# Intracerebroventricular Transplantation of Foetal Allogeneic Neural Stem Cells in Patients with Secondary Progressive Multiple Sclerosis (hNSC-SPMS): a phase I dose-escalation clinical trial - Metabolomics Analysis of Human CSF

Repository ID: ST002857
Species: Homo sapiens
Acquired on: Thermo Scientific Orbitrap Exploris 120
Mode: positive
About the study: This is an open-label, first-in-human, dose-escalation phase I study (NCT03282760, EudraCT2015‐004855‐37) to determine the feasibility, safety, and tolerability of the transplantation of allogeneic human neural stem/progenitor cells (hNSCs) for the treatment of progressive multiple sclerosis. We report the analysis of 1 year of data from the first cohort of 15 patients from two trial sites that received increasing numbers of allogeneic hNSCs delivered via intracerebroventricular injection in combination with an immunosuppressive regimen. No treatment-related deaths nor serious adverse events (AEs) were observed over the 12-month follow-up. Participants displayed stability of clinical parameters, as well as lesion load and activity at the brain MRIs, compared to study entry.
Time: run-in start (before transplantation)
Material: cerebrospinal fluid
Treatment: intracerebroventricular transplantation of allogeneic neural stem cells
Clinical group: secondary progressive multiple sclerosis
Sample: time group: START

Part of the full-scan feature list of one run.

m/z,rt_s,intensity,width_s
237.080,187,8.9e4,1
597.117,187,7.7e4,2
449.113,187,5.0e4,2
295.942,187,4.4e4,4
783.167,187,5.4e5,3
840.158,187,4.6e5,2
515.102,187,1.5e5,2
778.212,187,1.4e5,3
420.885,187,1.3e5,11
522.205,187,7.8e4,1
209.177,187,5.5e4,1
868.190,187,5.2e4,1
221.175,187,5.1e4,1
806.121,187,4.6e4,1
913.101,187,4.6e4,1
805.122,187,4.3e4,2
163.148,187,4.3e4,1
228.196,188,6.1e5,2
429.089,188,2.8e5,2
413.324,188,2.8e5,2
209.154,188,2.5e5,2
244.191,188,1.8e5,2
208.170,188,1.7e5,2
376.319,188,1.4e5,2
250.178,188,1.3e5,2
191.143,188,1.1e5,2
198.185,188,1.1e5,2
173.132,188,8.9e4,2
476.296,188,7.4e4,2
266.173,188,6.7e4,2
692.835,188,6.7e4,5
362.303,188,4.8e4,2
354.337,188,4.6e4,1
424.283,188,4.2e4,1
447.100,188,4.3e5,2
540.890,188,3.3e5,12
469.081,188,1.3e5,2
537.069,188,6.3e4,1
431.384,188,6.1e4,1
636.148,188,4.4e4,8
880.827,188,4.3e4,5
608.877,188,2.4e5,12
838.839,188,1.4e5,5
744.852,188,7.8e4,5
422.882,188,4.9e4,11
567.892,188,4.4e4,6
760.822,188,4.1e4,5
415.342,188,3.9e4,1
83.060,188,1.4e5,1
523.322,188,5.7e4,2
294.939,189,6.3e5,12
369.298,189,2.1e5,2
284.910,189,3.8e4,12
859.165,189,3.4e5,2
723.361,189,1.1e5,4
854.209,189,6.9e4,2
709.149,190,3.8e5,2
787.089,190,7.0e4,2
704.193,190,4.7e4,2
723.165,190,4.0e4,1
703.455,190,1.5e5,4
695.097,190,9.6e4,2
857.185,190,7.4e4,3
871.202,190,5.5e4,3
627.119,190,1.1e5,5
905.080,190,6.9e4,2
581.115,190,4.3e4,2
83.060,190,8.9e4,1
707.170,191,5.5e5,11
552.197,191,1.8e5,2
763.084,191,9.9e4,2
710.168,191,7.8e4,11
698.500,191,6.5e4,4
717.079,191,4.8e4,2
614.143,191,3.0e5,2
597.117,191,1.0e5,2
557.153,191,9.6e4,3
218.920,191,8.1e4,12
208.170,191,5.6e4,2
198.185,191,4.8e4,2
110.522,191,3.9e4,4
432.918,191,3.8e4,12
173.132,191,3.7e4,2
228.196,191,6.0e5,2
244.191,191,3.5e5,2
226.180,191,3.4e5,2
145.986,191,1.3e5,15
250.178,191,1.2e5,2
209.154,191,9.9e4,2
128.118,191,8.8e4,3
266.173,191,5.9e4,2
476.296,191,5.8e4,2
221.175,191,5.6e4,2
191.143,191,4.6e4,2
675.424,192,2.2e5,3
83.060,192,1.5e5,1
488.873,192,1.1e5,11
575.106,192,8.8e4,5
126.103,192,5.9e4,3
97.076,192,4.0e4,2
